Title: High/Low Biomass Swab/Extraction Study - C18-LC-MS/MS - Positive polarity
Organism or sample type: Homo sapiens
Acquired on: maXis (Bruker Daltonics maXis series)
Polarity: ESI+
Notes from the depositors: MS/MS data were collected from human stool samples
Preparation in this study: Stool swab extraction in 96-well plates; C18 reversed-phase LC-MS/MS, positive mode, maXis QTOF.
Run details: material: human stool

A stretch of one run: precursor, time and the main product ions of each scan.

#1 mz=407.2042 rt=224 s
     mass rel. int.
  89.0612       271
 128.9579       136
 163.1125       196
 177.1098       167
 177.1310       132
 213.1102       172
 217.1041       134
 233.1122       136
 237.1595       161
 243.1118       141
 251.1263       244
 258.1504       139
 293.1692       136
 315.6645       132
 333.9403       183
 373.2360       154
 405.1933       202
 407.2031      1000

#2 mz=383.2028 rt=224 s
     mass rel. int.
  99.0788       399
 123.0425       463
 133.1021       307
 183.1035       390
 183.1654       316
 203.0841       289
 233.0545       339
 249.1454       293
 273.1841       293
 283.0991       321
 315.1313       316
 333.2068       312
 337.9122       298
 365.1640       381
 381.1769       422
 381.2032       358
 381.2650       312
 383.2072      1000

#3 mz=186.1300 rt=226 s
     mass rel. int.
  99.0483       286
 100.0659       281
 105.0313       324
 107.0868       324
 114.9526       368
 125.9882       281
 127.0926      1000
 139.1116       378
 145.0191       292
 145.1064       611
 151.1153       341
 154.0624       341
 163.1174       589
 164.1153       319
 165.0634       357
 167.1087       465
 169.0930       303
 181.1319       330

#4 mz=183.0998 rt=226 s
     mass rel. int.
  97.9669       955
 105.0367       545
 119.0826       518
 125.0608       563
 125.9949       500
 142.0607       627
 148.0612       618
 149.0693       618
 150.0638       536
 155.0412       536
 159.9664       764
 160.0571       964
 162.0782       773
 165.0277       500
 171.0687       646
 172.0870       618
 181.0756       609
 183.1030      1000

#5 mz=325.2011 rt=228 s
     mass rel. int.
  93.0687       684
  95.0877       475
 111.0793       820
 125.0993       834
 149.0995       489
 181.0609       561
 205.1179       547
 209.0950       561
 217.0963       489
 226.1110       503
 265.1030       547
 265.1451       503
 289.1800       727
 291.1607       511
 291.2019       662
 307.1909       719
 309.2079      1000
 325.1978       935

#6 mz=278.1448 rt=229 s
     mass rel. int.
 155.1078      1000
 165.0583       465
 173.1135       554
 175.1125       723
 175.1520       366
 187.1015       380
 193.1220       338
 201.0994       864
 203.0945       446
 209.1150       408
 210.0983       578
 211.0649       578
 229.0755       587
 231.1221       366
 247.0884       662
 261.1458       484
 261.1812       399
 278.1441       540

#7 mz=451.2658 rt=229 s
     mass rel. int.
 133.0886       153
 212.0887       122
 225.1111       111
 261.1265       125
 269.0995       150
 277.1050       158
 277.1406       134
 279.1540       254
 304.0771       108
 321.1800       114
 366.7082       116
 431.2206       113
 433.2607       135
 435.2097       117
 435.2664       117
 449.2155       332
 449.2527       395
 451.2657      1000

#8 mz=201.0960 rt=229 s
     mass rel. int.
 105.0366       341
 109.1037       507
 127.1087       398
 137.1302       261
 142.0180       268
 143.0767       304
 148.0394       377
 159.0676       478
 165.0276       326
 165.0838       304
 165.1247       304
 167.0746       312
 169.0748       297
 171.1155       268
 183.0971       290
 187.0595       522
 189.0799      1000
 201.0963       522

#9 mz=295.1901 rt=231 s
     mass rel. int.
 123.0795       608
 125.0587       872
 127.1101       941
 138.0701       735
 143.0220       618
 147.1240       608
 149.0669       735
 149.1421       647
 180.0110       676
 180.0670       696
 190.0873       608
 211.0285       608
 220.1080       696
 259.1844       637
 277.1740      1000
 279.2007       794
 286.1599       666
 293.1745       971

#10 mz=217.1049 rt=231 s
     mass rel. int.
  87.0654       127
  95.0838       131
 116.9702       115
 133.0218       124
 152.1142       122
 158.0812       129
 159.0425       145
 173.0795       120
 183.1019       138
 184.0561       111
 193.0842       118
 196.0710       136
 196.0905       127
 196.1156       129
 198.1198       222
 206.1043       208
 208.0813       147
 217.1043      1000

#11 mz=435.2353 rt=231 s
     mass rel. int.
  97.0657       123
  99.0858       134
 102.0606       134
 133.0861       161
 165.1324       134
 196.0627       138
 233.0785       130
 251.1599       140
 265.1407       200
 279.1323       125
 289.1627       178
 317.0649       138
 319.1509       244
 349.6938       154
 375.1398       123
 433.2134       286
 433.5259       152
 435.2384      1000

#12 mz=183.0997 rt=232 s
     mass rel. int.
  95.0859       286
  97.9682       258
  99.0788       305
 105.0367       258
 125.0602       296
 128.0609       333
 137.0976       305
 141.9578       296
 142.9554       282
 143.9955       277
 151.0618       277
 155.1056       479
 159.9741       427
 165.0927       371
 170.0713       343
 172.0792       282
 175.0889       324
 183.0995      1000

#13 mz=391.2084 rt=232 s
     mass rel. int.
 125.0949       227
 127.1177       212
 149.0232       270
 157.8188       209
 193.1007       186
 193.1212       206
 196.0754       218
 215.1409       267
 233.1092       253
 297.1747       235
 300.1756       192
 334.1747       238
 354.2368       215
 355.1857       259
 389.1881       392
 389.2447       279
 389.4485       189
 391.2083      1000

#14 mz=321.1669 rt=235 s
     mass rel. int.
  97.0696       344
  99.0423       330
 127.1154       311
 138.1284       321
 159.1027       311
 175.0678       316
 181.0608       325
 182.0547       325
 192.0881       335
 201.1310       344
 213.0405       368
 227.1075       396
 231.0495       325
 239.0813       316
 287.1276       373
 290.1288       316
 292.1896       297
 321.1683      1000

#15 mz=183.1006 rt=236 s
     mass rel. int.
  93.0724       433
  95.0159       249
  97.0676       215
  97.9696       552
  97.9853       571
 123.0840       207
 125.0684       215
 130.0665       238
 141.9603       425
 151.0688       211
 156.1360       230
 159.9683       537
 160.0780       287
 161.0697       215
 165.0910       253
 165.1265       218
 175.0870       264
 183.0997      1000

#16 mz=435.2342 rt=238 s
     mass rel. int.
 133.1043       115
 139.1115       118
 151.0761       112
 171.1180       120
 217.1444       112
 227.1284       107
 234.0753       196
 253.1120       122
 279.1595       138
 315.3218       120
 321.1687       160
 349.8126       113
 377.2280       159
 393.4014       109
 428.2225       141
 433.2229       190
 433.2600       235
 435.2330      1000

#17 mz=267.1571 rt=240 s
     mass rel. int.
  81.0710       111
  93.0687       157
  99.0819       121
 105.0703       111
 160.0521       133
 178.0902       115
 181.1224       128
 185.1961       147
 196.0933       106
 211.9711       111
 213.1160       106
 225.1181       126
 233.1578       115
 249.1377       125
 249.1863       133
 255.0390       111
 257.1070       143
 267.1572      1000

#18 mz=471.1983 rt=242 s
     mass rel. int.
 114.9918        78
 123.0876        89
 139.0647        75
 143.1052       121
 177.0914       112
 209.0506        77
 210.1139       136
 233.0786       504
 234.0770       102
 253.0710        73
 261.1097      1000
 277.0701        79
 291.0625        75
 313.2108        83
 335.1222        75
 336.1931        80
 404.1249        77
 469.2549       119

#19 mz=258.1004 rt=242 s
     mass rel. int.
  97.1010       424
  99.0463       339
 105.0331       630
 121.1002       345
 122.0516       352
 131.0002       424
 142.1460       370
 163.0805       709
 164.0804       655
 179.0083       388
 187.0813       570
 200.1004       394
 221.1537       382
 228.0794       382
 229.0804       673
 240.1456       497
 245.1261       552
 258.1008      1000

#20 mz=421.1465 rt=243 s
     mass rel. int.
 179.1479        62
 211.0344        52
 229.1440        92
 269.1733       126
 270.1749        54
 277.2180        78
 313.1407        75
 351.2494        91
 361.2427        84
 369.1913        62
 370.1622        62
 387.2090        65
 387.2547        61
 403.2430        87
 415.8720        56
 419.2029        79
 419.2357       130
 421.1484      1000

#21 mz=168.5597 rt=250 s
     mass rel. int.
  79.8829        90
  97.0815       129
 105.0330      1000
 106.0359       196
 109.1080        93
 111.0835       108
 112.9931       144
 115.0053       125
 119.0003        98
 131.0036       118
 133.0167       149
 139.0390        90
 146.0602       108
 148.0468       191
 151.0935        93
 157.0522       458
 163.9568        90
 166.0557       193

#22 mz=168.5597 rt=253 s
     mass rel. int.
  93.0687        92
 105.0335      1000
 106.0376       389
 110.0132        92
 111.1233       132
 115.0064       331
 126.0418       104
 126.9609        91
 131.0022        91
 132.0148        91
 142.9103        96
 147.0349       106
 148.0483       212
 150.0200       115
 151.0255       135
 151.1159        92
 157.0510       365
 166.0559       635

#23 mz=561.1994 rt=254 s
     mass rel. int.
 124.0811       433
 133.0815       427
 143.0768       488
 143.1086       494
 160.9899       762
 180.0751       494
 233.0809       890
 261.1112      1000
 277.0768       433
 323.0831       829
 323.1425       488
 323.1832       488
 327.1810       646
 341.0956       634
 353.2335       469
 411.2168       433
 543.2966       542
 559.3188       677

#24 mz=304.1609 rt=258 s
     mass rel. int.
 123.1179       448
 157.0494       472
 160.9878       656
 192.1376       902
 197.0113       656
 197.0467       687
 215.0448       479
 229.0816       981
 233.2034       436
 247.0808       491
 251.0951       957
 251.2027       546
 269.1045       491
 283.0725       436
 286.1467       497
 295.1560       528
 298.1641       429
 304.1605      1000

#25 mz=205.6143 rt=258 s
     mass rel. int.
 106.0334       132
 136.0637       259
 138.0631       121
 144.0439       126
 145.0910       163
 148.0806       121
 151.0421       123
 162.0960       128
 163.1228       142
 167.0979       230
 172.1132       138
 174.0802       134
 175.0890       159
 185.1009       481
 185.1638       138
 186.0929       130
 194.1046      1000
 203.1131       435

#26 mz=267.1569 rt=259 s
     mass rel. int.
 105.0347       125
 109.0975        86
 111.0835       106
 121.1024       114
 129.0709        95
 133.0356        88
 160.0748        89
 162.0454        88
 183.0380       102
 186.1134       134
 212.9884        86
 222.1553        91
 223.1818        91
 225.1166        88
 233.0789        89
 249.1419       142
 249.1863        86
 267.1564      1000

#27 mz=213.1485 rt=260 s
     mass rel. int.
  81.0707       932
  93.0688       735
  95.0876       590
  99.0848       607
 106.0396       598
 134.1041       897
 143.9938       692
 149.1336       752
 150.0646       692
 152.1191       667
 157.0928       709
 159.1176       837
 173.0456       615
 190.0956       598
 195.1382       940
 196.1420      1000
 211.1065       667
 213.1461       872

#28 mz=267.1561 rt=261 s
     mass rel. int.
  85.0991        79
 105.0326        79
 135.0851        95
 143.1029       122
 165.0660        87
 166.0791        83
 168.0707        85
 185.1202        85
 189.1264        96
 205.0809        83
 210.1267       108
 236.0874        83
 237.1149        87
 249.1483       198
 251.1233        80
 251.2003       125
 256.1451        92
 267.1573      1000

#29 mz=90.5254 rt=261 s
     mass rel. int.
  79.0175       895
  87.0117       474
  88.0255      1000
  90.5266       697

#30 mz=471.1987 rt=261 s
     mass rel. int.
 105.0354        42
 139.1155        45
 155.1056        46
 171.1092        57
 183.1429        43
 225.0854        46
 227.1226        60
 233.0805       201
 234.0802        43
 259.0939       126
 261.1098      1000
 262.1150       154
 277.2207        59
 297.1726        45
 365.7267        45
 387.2093        60
 397.1779        43
 469.2454        50

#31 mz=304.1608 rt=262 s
     mass rel. int.
  95.0509       586
 107.0513       981
 145.0886       567
 171.0714       606
 173.1345       769
 178.0744       817
 179.0018       702
 190.1093       596
 215.0214       567
 229.0744       750
 239.1338       625
 251.1927       586
 264.1134       635
 287.1168      1000
 288.2136       567
 294.1029       625
 295.1551       615
 296.1556       586

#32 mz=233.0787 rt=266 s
     mass rel. int.
  86.0979        45
  91.0562        48
 105.0347        45
 110.9515        61
 127.1335        57
 130.1234        56
 172.0976       103
 180.0939        53
 181.0610        58
 189.1676        48
 191.0893        47
 194.1023        56
 201.0495        53
 203.1013        51
 210.1025        48
 216.1366        50
 223.1165        44
 233.0798      1000

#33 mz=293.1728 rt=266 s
     mass rel. int.
 109.0997       231
 123.0411       544
 125.0639       228
 151.1423       234
 153.0918       269
 155.1057       484
 177.1259       216
 178.0851       281
 183.1021       291
 189.1129       456
 235.1305       394
 241.0963       225
 249.2210       219
 253.1724       284
 275.1936       341
 277.2135       656
 285.1772       269
 293.1721      1000

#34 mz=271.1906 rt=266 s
     mass rel. int.
  83.0881       638
  93.0694      1000
 105.0317       561
 149.1361       543
 150.1078       543
 158.1538       604
 159.1214       569
 160.0899       474
 183.1349       535
 189.0954       595
 201.0157       474
 207.0665       655
 211.1038       535
 222.1287       509
 231.0649       500
 231.1088       491
 250.1037       561
 271.1914       526

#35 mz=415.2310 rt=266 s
     mass rel. int.
 125.0594       671
 125.0959       458
 149.0549       645
 155.1072       465
 171.1052       819
 185.1276       452
 189.1125       568
 197.1361       465
 204.0943       478
 211.0864       445
 277.2095       471
 279.1924       562
 359.2692       452
 377.2726       516
 379.2452       439
 397.2620       465
 413.2130       432
 415.2319      1000

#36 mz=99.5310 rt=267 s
     mass rel. int.
  81.0654       373
  82.0151       373
  88.0249      1000
  97.0266       302

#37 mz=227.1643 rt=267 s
     mass rel. int.
 109.0644       648
 109.1204       459
 113.0605       341
 114.0918       319
 117.0176       319
 121.0652       324
 127.1111       503
 139.0109       308
 149.0591       951
 151.1106       427
 163.1457       389
 173.1293       308
 185.1000       622
 193.1147       308
 207.0703       346
 209.1527       903
 210.1519       476
 227.1605      1000

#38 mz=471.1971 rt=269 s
     mass rel. int.
 101.9603       130
 163.1152       135
 181.1252       133
 208.1028       131
 221.1615       128
 233.0771       295
 255.1217       128
 261.1083      1000
 262.1109       192
 279.2322       147
 297.1351       154
 299.1629       133
 300.1565       152
 400.1184       149
 435.2791       133
 436.2752       141
 437.2849       137
 453.2478       158

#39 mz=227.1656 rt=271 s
     mass rel. int.
  95.0828       708
  99.0401       347
 105.0359       457
 109.0664       392
 109.1021       794
 123.0818       432
 127.1122       724
 133.1022       412
 133.9384       357
 149.0565      1000
 151.1129       507
 175.1512       387
 191.1470       382
 203.1116       568
 209.1510       995
 210.1590       352
 211.0937       492
 217.0905       502

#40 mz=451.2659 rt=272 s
     mass rel. int.
 111.0416       236
 157.0772       269
 183.1043       280
 186.1200       219
 189.1113       286
 193.1199       367
 195.0943       226
 239.1491       310
 245.1382       226
 261.1088       266
 309.2090       256
 329.7032       219
 333.2022       222
 351.2142       266
 394.7319       246
 445.1862       242
 449.2508      1000
 451.2632       599

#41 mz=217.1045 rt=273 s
     mass rel. int.
  96.9424       193
 135.0152       227
 148.9748       172
 163.0264       196
 168.0943       181
 168.1147       227
 175.0864       230
 176.1069       272
 177.1021       172
 181.0557       166
 181.0905       157
 191.1141       199
 194.0830       175
 195.0425       163
 199.1091       208
 201.0495       184
 201.1087       190
 217.1030      1000

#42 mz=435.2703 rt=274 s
     mass rel. int.
 139.1094       136
 161.0271       227
 163.0772       136
 212.0697       202
 233.0732       186
 261.1117       184
 283.0258       134
 293.1664       171
 295.1166       134
 307.1814       134
 324.6866       161
 353.1992       130
 359.1260       140
 415.2334       146
 416.2382       140
 431.8969       130
 433.2552       350
 435.2702      1000

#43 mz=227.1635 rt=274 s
     mass rel. int.
  99.0432       406
 109.1004       377
 121.0631       283
 123.0821       384
 127.1095       308
 143.9963       464
 144.0703       261
 148.0686       257
 149.0587       681
 189.0965       268
 194.1083       507
 195.1036       482
 203.1109      1000
 204.0984       261
 209.1550       438
 211.1312       341
 211.1689       352
 227.1673       616

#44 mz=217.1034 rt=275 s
     mass rel. int.
  87.0544       377
  88.9531       290
  91.0676       228
 116.9854       312
 139.0766       316
 154.0601       228
 160.1051       224
 161.0599       215
 165.0687       259
 176.9804       250
 189.0993       360
 193.0788       294
 194.0838       268
 195.0425       316
 198.0724       312
 199.0635       478
 207.1019       294
 217.1062      1000

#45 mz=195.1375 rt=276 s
     mass rel. int.
  81.0689       496
  94.0765       496
  97.0658       462
 121.0631       471
 123.1237       496
 133.1104       672
 139.9901       622
 151.0299       504
 156.0779       471
 167.1057       504
 171.0559       529
 173.1006       546
 174.0908       529
 184.0749       588
 185.0938       605
 186.0875       496
 193.0981       471
 195.1373      1000

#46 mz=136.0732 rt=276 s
     mass rel. int.
  95.0471        98
 103.0312       213
 104.0184       175
 108.0886       143
 109.1038       171
 117.9550       156
 126.9699       200
 130.9685       232
 136.0720      1000

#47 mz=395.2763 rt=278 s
     mass rel. int.
  95.0509       636
 112.1232       636
 125.0943       827
 127.1117      1000
 163.1127       669
 177.0915       570
 183.1349       579
 197.1612       595
 204.1766       587
 209.1145       587
 249.1456       595
 260.2119       793
 269.1389       595
 281.1746       645
 282.1590       636
 377.2775       942
 379.2911       554
 395.2740       669

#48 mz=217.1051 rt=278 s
     mass rel. int.
  83.0338       320
 117.0412       197
 128.9874       271
 144.0630       250
 150.0444       234
 153.0992       180
 158.0313       193
 158.0813       205
 165.0763       188
 177.0782       283
 177.1127       250
 181.0450       197
 181.0878       205
 185.0880       225
 193.1064       225
 197.0105       180
 207.0818       229
 217.1051      1000

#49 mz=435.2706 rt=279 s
     mass rel. int.
 104.0406        36
 166.0894        43
 175.1206        37
 177.1073        35
 187.1168        44
 207.1390        69
 210.1025        38
 223.1254        40
 347.7226        45
 348.1751        43
 356.1781        38
 359.1335        41
 373.7243        42
 377.0718        35
 394.1515        42
 408.1038        36
 433.2527       209
 435.2724      1000

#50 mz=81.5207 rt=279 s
     mass rel. int.
  79.0156      1000

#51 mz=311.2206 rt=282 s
     mass rel. int.
  98.9830       468
 153.1286       708
 160.0823       435
 161.0018       468
 166.9547       688
 173.1312       896
 180.0351       468
 192.9903       461
 213.1654       442
 219.0929       630
 253.0268       442
 275.1993      1000
 279.0793       591
 280.0999       559
 281.1357       442
 293.2145       526
 309.2010       747
 311.2168       617

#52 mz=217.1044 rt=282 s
     mass rel. int.
  98.9751       253
 123.0861       281
 139.1070       237
 146.9601       253
 148.0516       249
 153.0917       209
 158.0824       241
 176.0927       285
 179.0086       245
 181.0582       281
 185.1042       209
 186.2203       245
 188.0916       261
 193.0953       217
 199.0624       197
 204.1112       237
 206.8100       201
 217.1035      1000

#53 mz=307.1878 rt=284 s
     mass rel. int.
  79.0569       573
 119.0923       670
 123.0795       631
 128.0677       592
 143.1067       553
 166.0663       573
 169.0852       563
 185.1339       553
 209.1607       670
 227.0687       573
 253.1217       583
 285.1132       670
 286.1011       592
 289.1864       748
 291.1938       592
 299.7383       563
 305.1747       835
 307.1836      1000

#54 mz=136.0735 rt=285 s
     mass rel. int.
 113.0408       303
 115.0472       167
 117.9571       159
 124.0497       251
 136.0719      1000

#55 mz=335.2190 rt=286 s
     mass rel. int.
  85.1009       140
  93.0668       122
 109.0664       142
 149.0639       146
 151.1130       124
 197.0244       122
 217.0788       122
 227.0688       122
 239.1154       138
 255.1185       122
 264.0941       140
 295.0482       192
 303.1628       131
 315.7177       155
 317.2599       124
 319.2319       124
 333.2022       197
 335.2207      1000

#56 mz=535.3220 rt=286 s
     mass rel. int.
  95.0514       134
 125.8923       140
 157.1012       138
 166.0868       138
 261.1120       191
 288.1765       132
 295.1904       173
 321.9266       134
 341.1510       138
 375.2170       136
 393.2275       145
 517.3074       160
 519.3272       230
 532.2946       143
 533.2657       357
 533.3053       596
 533.3679       147
 535.3198      1000

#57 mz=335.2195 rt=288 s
     mass rel. int.
  95.0820       105
  96.0908       140
 133.0426       120
 183.1215       143
 211.0662       109
 223.1225       136
 226.9730       118
 230.2315       109
 233.0426       131
 244.0784       114
 261.0594       132
 267.1238       171
 274.1591       114
 281.1525       123
 285.0765       140
 312.1459       118
 333.1451       114
 335.2195      1000

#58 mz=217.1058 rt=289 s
     mass rel. int.
  83.0465       137
 105.0347       137
 121.0368       174
 127.0752       137
 146.0794       152
 151.9795       172
 160.9868       119
 171.0871       189
 173.0483       154
 175.0432       194
 176.0928       157
 186.0929       122
 191.0124       112
 194.1006       221
 195.0980       129
 205.0583       134
 205.0982       114
 217.1050      1000

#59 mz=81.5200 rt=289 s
     mass rel. int.
  78.2265        47
  79.0173      1000

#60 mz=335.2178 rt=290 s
     mass rel. int.
  92.9077       298
 126.0642       293
 161.8886       283
 171.0715       318
 186.1120       348
 195.1092       328
 197.0161       288
 215.0711       273
 223.1007       313
 239.0847       313
 242.9119       359
 259.1740       273
 292.1989       323
 314.1654       389
 316.1490       303
 319.1539       354
 333.2049       596
 335.2207      1000

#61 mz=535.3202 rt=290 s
     mass rel. int.
 100.1098       161
 143.1101       290
 157.0918       181
 197.8710       196
 249.1503       231
 293.1770       159
 320.1867       169
 337.2207       213
 339.6656       164
 375.2249       216
 393.2236       260
 405.2212       166
 435.2585       194
 475.3083       174
 477.2733       295
 533.3010       792
 533.3621       357
 535.3209      1000

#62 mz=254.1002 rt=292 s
     mass rel. int.
  83.9658       297
 109.0623       302
 110.1050       328
 125.0969       313
 155.1089       349
 163.0475       308
 163.0752       559
 170.0562       318
 172.0984       800
 175.0680       354
 194.0940       472
 209.1526       318
 210.0997       308
 219.1195       297
 222.1109       379
 235.1348       323
 239.1325       662
 254.1015      1000

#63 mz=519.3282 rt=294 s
     mass rel. int.
 239.1648       126
 261.1089       144
 269.1366       168
 270.1391       345
 271.1381       154
 323.1517       143
 389.1981       132
 403.2068       144
 417.1871       141
 425.6519       122
 434.1229       126
 461.2658       121
 498.4939       122
 504.3604       117
 510.0155       152
 517.2704       265
 517.3153       400
 519.3260      1000

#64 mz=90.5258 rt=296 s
     mass rel. int.
  79.0182       851
  79.1400       202
  79.5137       500
  88.0217      1000

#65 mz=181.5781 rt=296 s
     mass rel. int.
  84.9561       500
  86.9709       511
  97.9867       500
 105.0327       545
 113.0367       636
 118.9157       511
 125.0617       739
 132.0606       625
 140.0631       591
 140.9893       580
 141.9637       511
 145.9737       648
 157.0830       841
 160.0749       830
 165.0878      1000
 165.1300       534
 168.9742       580
 170.1003       670

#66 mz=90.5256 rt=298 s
     mass rel. int.
  74.9760        59
  75.9120        90
  79.0170       398
  80.0357       123
  88.0229      1000
  89.0186       105

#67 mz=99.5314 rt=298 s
     mass rel. int.
  79.0174      1000
  80.6273       198
  88.0218       791
  97.0285       758
  97.5305       890
  97.6307       714
  99.5296       604

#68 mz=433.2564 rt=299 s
     mass rel. int.
 109.1058       312
 111.1190       273
 149.0669       286
 179.1398       261
 211.0920       252
 233.0751       389
 246.0389       308
 263.7354       325
 291.1622       312
 303.1051       273
 316.1699       295
 333.1727       256
 349.1697       252
 352.1855       367
 379.2289       316
 423.7418       286
 431.2067       291
 433.2585      1000

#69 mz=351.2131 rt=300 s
     mass rel. int.
  93.0706       222
  97.0638       264
  98.9810       226
 125.0983       276
 165.0865       234
 221.1599       218
 226.1080       249
 227.0597       253
 251.1612       218
 291.1915       533
 313.0667       218
 328.1023       291
 331.2863       241
 335.1890       287
 335.2242       260
 349.1216       218
 349.1964       280
 351.2122      1000

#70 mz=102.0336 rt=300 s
     mass rel. int.
  78.9915       158
  79.0173      1000
  79.0475       106
  80.0179       222
  82.0169       122
  87.9899       183
  88.0211       836
  88.0907       103
  91.0239       154
  91.0770        80
  91.9843       103
  97.0275       460
 100.0345       241

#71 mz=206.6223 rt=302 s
     mass rel. int.
  95.0490       705
 101.0549       463
 133.0311       526
 144.0678       526
 160.9893      1000
 162.1011       474
 165.1095       926
 166.0894       589
 166.9926       631
 167.1005       484
 177.1021       547
 185.0475       463
 185.0989       716
 187.1195       484
 195.0536       674
 195.1133       463
 198.0919       484
 202.0430       610

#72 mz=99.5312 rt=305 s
     mass rel. int.
  87.0047      1000
  88.0161       626
  89.0375       894

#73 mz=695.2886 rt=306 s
     mass rel. int.
 157.0880       289
 171.1157       314
 205.1295       294
 261.0658       309
 351.2073       353
 429.9405       299
 434.2345       328
 448.2371       358
 495.2659       319
 575.2536       760
 586.7905       319
 632.3301       333
 653.7615       309
 685.7686       343
 692.3909       431
 693.3778       382
 693.4464       294
 695.2896      1000

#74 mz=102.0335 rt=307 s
     mass rel. int.
  79.0187       438
  80.0589       158
  85.1065       239
  88.0233      1000
  89.0262       239
  91.9596        70
  92.0454       210
  93.9165       202
  97.0279       897
  99.9607        55
 100.1019       177
 102.0347       206
